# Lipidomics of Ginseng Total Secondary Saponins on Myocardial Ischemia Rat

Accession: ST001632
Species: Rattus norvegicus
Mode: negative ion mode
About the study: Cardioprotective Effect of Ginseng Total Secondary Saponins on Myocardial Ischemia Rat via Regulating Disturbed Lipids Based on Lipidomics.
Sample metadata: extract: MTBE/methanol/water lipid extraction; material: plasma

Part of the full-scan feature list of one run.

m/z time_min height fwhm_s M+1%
740.493 3.28 5.0e3 4 -
949.673 3.48 1.1e4 5 50
1025.535 3.59 1.2e4 7 51
512.270 3.71 3.9e3 7 -
740.493 3.75 2.8e3 12 -
508.292 4.02 5.1e3 8 -
508.292 4.21 7.2e3 5 -
713.474 4.21 2.9e3 35 -
498.290 4.21 2.2e3 9 -
496.275 4.22 1.5e3 5 -
740.494 4.28 2.0e3 16 -
453.287 4.46 1.2e4 4 -
826.559 4.46 2.5e3 16 -
448.308 4.92 4.4e3 7 -
464.302 4.93 7.7e3 4 -
740.494 5.01 2.9e3 8 -
713.474 5.04 2.7e3 14 -
451.271 5.06 6.8e3 11 -
452.274 5.14 1.8e3 9 -
740.493 5.28 1.0e3 7 -
556.326 5.39 5.7e3 10 -
517.318 5.39 2.7e3 5 -
599.329 5.43 3.6e3 9 -
453.286 5.48 9.8e3 4 -
443.258 5.61 5.8e3 9 -
851.546 5.65 8.4e3 5 -
407.280 5.65 8.1e3 4 -
521.274 5.65 7.9e3 7 -
837.551 5.65 5.2e3 5 -
826.559 5.65 3.7e3 9 -
543.256 5.65 3.3e3 8 -
853.541 5.65 1.5e3 5 -
799.574 5.66 9.9e3 5 51
470.276 5.66 9.9e3 7 34
713.475 5.66 6.5e3 12 -
537.239 5.66 5.8e3 9 -
740.493 5.66 4.7e3 14 54
853.577 5.66 3.2e3 9 59
701.464 5.68 8.9e3 4 43
435.276 5.72 3.3e3 9 -
521.243 5.74 1.9e3 7 -
783.579 5.75 7.9e3 5 60
437.285 5.75 5.5e3 4 -
459.274 5.75 4.7e3 3 -
517.317 5.77 4.6e3 11 50
517.318 5.81 6.4e3 3 36
448.308 5.90 3.6e3 10 -
642.212 5.94 4.4e3 5 -
853.578 5.99 1.1e3 9 -
950.677 6.17 1.7e3 19 -
660.168 6.23 1.0e4 14 44
539.396 6.47 3.5e3 7 -
501.323 6.50 1.1e4 7 27
949.673 6.59 2.9e3 87 -
459.273 6.67 4.3e3 5 -
437.285 6.67 2.7e3 7 -
783.579 6.68 3.5e3 5 -
536.300 6.70 2.6e3 7 -
950.676 6.72 1.6e3 13 -
523.305 6.88 4.2e3 7 -
715.471 6.92 1.6e3 4 -
580.288 6.94 1.1e4 8 -
529.291 6.94 3.9e3 7 -
524.300 6.99 1.4e3 12 -
654.303 7.07 3.7e3 7 -
424.247 7.10 3.6e3 5 -
630.303 7.14 4.1e3 8 -
579.305 7.16 2.1e3 9 -
838.596 7.16 1.7e3 15 -
424.248 7.18 6.9e3 5 -
446.229 7.18 3.1e3 5 -
475.307 7.21 5.8e3 5 -
643.290 7.21 3.3e3 8 -
950.676 7.21 1.4e3 24 -
556.326 7.23 7.6e3 7 -
595.290 7.23 7.2e3 8 -
687.277 7.25 5.7e3 7 26
668.273 7.25 5.3e3 10 -
1031.635 7.25 4.9e3 5 -
528.287 7.25 4.1e3 9 -
674.291 7.25 3.6e3 8 -
555.306 7.27 1.2e4 8 20
804.487 7.27 3.8e3 9 -
539.310 7.27 3.8e3 8 -
596.274 7.27 1.9e3 9 -
540.332 7.30 3.7e3 12 -
989.676 7.36 3.2e3 4 -
830.503 7.38 6.3e3 7 48
830.557 7.39 7.8e3 5 59
741.497 7.41 1.0e4 25 -
554.303 7.41 6.6e3 7 -
854.557 7.41 4.1e3 8 53
854.502 7.41 2.5e3 12 -
565.326 7.43 7.7e3 7 -
582.324 7.43 7.6e3 20 -
565.387 7.43 9.7e2 4 -
1045.651 7.45 5.5e3 9 54
523.401 7.45 5.0e3 7 -
623.293 7.45 1.7e3 14 -
588.484 7.45 1.4e3 9 -
829.559 7.45 1.3e3 5 -
1069.650 7.47 6.8e3 7 55
646.290 7.47 4.2e3 8 -
640.293 7.47 3.1e3 4 -
588.157 7.47 2.2e3 4 62
588.200 7.47 1.8e3 7 -
589.307 7.47 1.7e3 5 -
600.390 7.49 2.5e3 9 -
656.272 7.49 2.0e3 10 -
725.309 7.49 1.8e3 7 -
521.385 7.50 4.0e3 5 -
716.475 7.52 3.1e3 13 -
854.582 7.54 5.6e3 22 -
742.288 7.54 5.2e3 5 -
604.299 7.54 5.1e3 5 -
649.309 7.54 4.6e3 13 -
627.409 7.54 3.5e3 16 -
762.277 7.54 3.5e3 6 -
697.309 7.54 2.8e3 4 -
622.289 7.56 5.1e3 12 -
500.279 7.56 4.9e3 4 -
616.293 7.56 4.7e3 12 -
742.499 7.56 2.9e3 10 -
700.306 7.57 8.3e3 8 25
828.555 7.57 4.2e3 15 -
838.595 7.57 2.4e3 10 -
564.532 7.57 1.9e3 4 -
1151.653 7.59 1.3e4 7 57
581.302 7.59 2.8e3 12 -
565.377 7.59 2.6e3 10 -
648.293 7.61 7.9e3 8 -
504.310 7.61 7.8e3 9 -
695.293 7.61 5.5e3 9 -
588.468 7.61 5.0e3 9 -
588.489 7.61 4.4e3 11 -
564.076 7.61 2.6e3 8 -
588.066 7.61 2.3e3 11 109
588.059 7.61 2.3e3 9 -
1124.655 7.62 7.1e3 5 -
556.299 7.62 6.7e3 6 -
672.293 7.62 6.4e3 9 -
632.357 7.62 5.0e3 10 -
608.357 7.62 4.1e3 9 -
588.024 7.62 3.0e3 5 86
587.957 7.62 2.0e3 11 -
588.072 7.62 2.0e3 13 -
524.279 7.64 9.9e3 5 -
589.368 7.64 6.1e3 11 -
588.587 7.64 4.2e3 11 -
588.104 7.64 4.0e3 8 170
587.895 7.64 3.9e3 12 153
588.092 7.64 3.5e3 6 168
588.616 7.64 3.3e3 6 -
588.045 7.64 3.2e3 12 75
588.600 7.64 3.2e3 8 -
564.470 7.64 3.1e3 9 -
587.981 7.64 3.0e3 5 -
588.036 7.64 3.0e3 10 87
587.944 7.64 2.7e3 7 -
588.082 7.64 2.6e3 9 -
588.692 7.64 2.5e3 7 -
1148.656 7.65 5.6e3 6 -
627.341 7.65 3.3e3 14 -
588.013 7.65 2.6e3 5 -
715.471 7.67 1.0e4 19 -
724.306 7.67 7.7e3 19 25
673.309 7.67 6.4e3 10 -
646.290 7.67 6.1e3 6 -
640.293 7.67 5.7e3 5 -
702.311 7.67 3.6e3 3 -
1019.613 7.69 1.2e4 4 39
1043.612 7.69 5.1e3 8 -
501.282 7.70 6.4e3 3 -
741.497 7.72 1.3e4 18 21
853.577 7.72 1.3e4 19 -
995.613 7.72 8.6e3 7 53
791.491 7.72 6.6e3 35 -
828.555 7.72 4.8e3 7 -
568.266 7.72 4.3e3 4 -
971.613 7.72 3.9e3 4 -
541.323 7.74 7.0e3 3 43
552.331 7.76 9.7e3 13 -
433.237 7.76 4.5e3 7 -
714.478 7.78 1.2e4 19 -
541.315 7.78 8.7e3 6 -
928.571 7.78 7.2e3 6 -
541.302 7.78 3.4e3 7 -
540.680 7.78 1.8e3 5 -
539.908 7.78 1.4e3 9 -
586.337 7.79 1.2e4 6 19
952.570 7.79 1.2e4 6 60
457.237 7.79 1.1e4 8 -
598.289 7.79 8.7e3 15 -
592.293 7.79 6.9e3 28 -
654.311 7.79 5.7e3 26 -
716.475 7.79 4.9e3 16 -
677.310 7.79 4.1e3 14 -
584.321 7.79 3.2e3 4 -
626.312 7.79 2.7e3 12 -
539.901 7.79 1.8e3 7 -
